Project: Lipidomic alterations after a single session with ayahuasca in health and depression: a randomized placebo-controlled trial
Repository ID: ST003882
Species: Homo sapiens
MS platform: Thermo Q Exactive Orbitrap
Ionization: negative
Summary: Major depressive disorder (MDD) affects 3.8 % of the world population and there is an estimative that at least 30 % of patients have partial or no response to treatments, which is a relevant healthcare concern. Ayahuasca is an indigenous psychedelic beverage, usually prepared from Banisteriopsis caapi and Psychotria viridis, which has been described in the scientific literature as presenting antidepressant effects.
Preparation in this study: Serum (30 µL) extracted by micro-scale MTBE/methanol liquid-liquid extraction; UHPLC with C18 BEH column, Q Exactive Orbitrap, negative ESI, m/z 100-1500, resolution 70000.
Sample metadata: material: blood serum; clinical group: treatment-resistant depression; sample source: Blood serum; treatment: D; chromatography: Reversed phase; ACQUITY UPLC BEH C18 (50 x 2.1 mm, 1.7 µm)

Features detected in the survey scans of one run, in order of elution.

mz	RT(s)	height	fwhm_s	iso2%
337.106	783	2.2e5	15	-
385.260	783	1.6e5	6	-
531.282	783	1.5e5	10	-
146.867	783	2.5e5	11	-
214.109	783	1.8e5	13	-
561.288	783	1.7e5	12	-
182.989	783	1.6e5	9	-
177.906	784	1.6e5	6	-
367.262	785	2.6e5	12	-
381.205	785	1.8e5	20	-
339.121	785	1.7e5	8	-
220.981	785	1.7e5	6	-
457.244	785	1.6e5	9	-
144.870	786	2.6e5	17	-
445.258	786	1.9e5	9	-
421.164	786	1.5e5	6	-
478.229	786	2.5e5	36	-
101.061	786	2.1e5	17	-
275.114	786	1.8e5	11	-
435.216	786	1.7e5	4	-
618.299	787	4.2e5	19	-
403.234	787	2.6e5	15	-
175.001	787	2.2e5	12	-
233.103	787	1.9e5	6	-
299.114	787	1.7e5	8	-
459.224	787	1.7e5	6	-
323.021	788	3.2e5	21	-
593.277	788	2.8e5	17	-
412.980	788	2.0e5	14	-
299.223	788	1.9e5	3	-
253.144	788	1.6e5	9	-
130.992	788	3.7e5	9	-
541.323	788	3.6e5	45	-
425.327	788	2.0e5	19	-
399.203	788	1.5e5	11	-
361.223	789	2.5e5	17	-
311.223	789	2.3e5	9	-
291.145	789	2.3e5	13	-
517.302	789	2.2e5	7	-
126.093	789	1.6e5	4	-
343.212	789	1.6e5	9	-
144.111	789	1.4e5	11	-
414.923	791	3.9e5	16	-
489.248	791	2.6e5	24	-
277.936	791	2.3e5	35	-
241.057	791	2.2e5	11	-
417.249	791	1.9e5	5	-
297.008	791	1.7e5	5	-
418.216	791	1.6e5	4	-
561.327	791	1.9e5	9	-
403.271	791	1.8e5	4	-
250.917	791	1.8e5	14	-
116.921	791	1.6e5	9	-
192.995	791	1.5e5	8	-
305.176	792	3.8e5	10	-
279.918	792	3.3e5	4	-
187.061	792	3.1e5	42	-
255.049	792	2.5e5	8	-
340.934	792	2.4e5	6	-
145.087	792	2.3e5	39	-
125.061	792	2.1e5	11	-
209.067	793	3.9e5	23	-
125.043	793	3.8e5	14	-
243.087	793	3.0e5	59	-
742.539	793	2.8e5	15	-
225.995	793	2.8e5	17	-
364.979	793	2.8e5	11	-
327.145	793	2.5e5	9	-
547.312	793	2.2e5	9	-
357.968	793	2.0e5	12	-
333.192	793	1.8e5	6	-
440.965	793	4.2e5	16	-
390.001	793	3.9e5	16	-
615.324	793	3.6e5	12	-
307.998	793	3.6e5	6	-
338.937	793	2.8e5	15	-
431.030	793	2.4e5	8	-
433.208	793	2.3e5	18	-
420.941	793	2.0e5	6	-
172.142	793	1.8e5	25	-
269.064	793	1.8e5	11	-
367.286	793	1.8e5	6	-
397.332	793	1.5e5	9	-
602.974	794	3.8e5	13	-
359.939	794	3.6e5	17	-
100.934	794	3.3e5	53	-
547.990	794	2.8e5	16	-
551.033	794	2.6e5	11	-
519.240	794	2.2e5	5	-
443.046	794	2.1e5	15	-
112.077	794	2.1e5	11	-
159.976	794	2.0e5	10	-
423.261	794	1.9e5	9	-
452.295	795	3.7e5	20	-
141.012	795	3.6e5	10	-
274.972	795	3.4e5	17	-
539.346	795	3.3e5	36	-
687.572	795	2.8e5	4	-
444.985	796	3.4e5	16	-
441.942	796	3.3e5	19	-
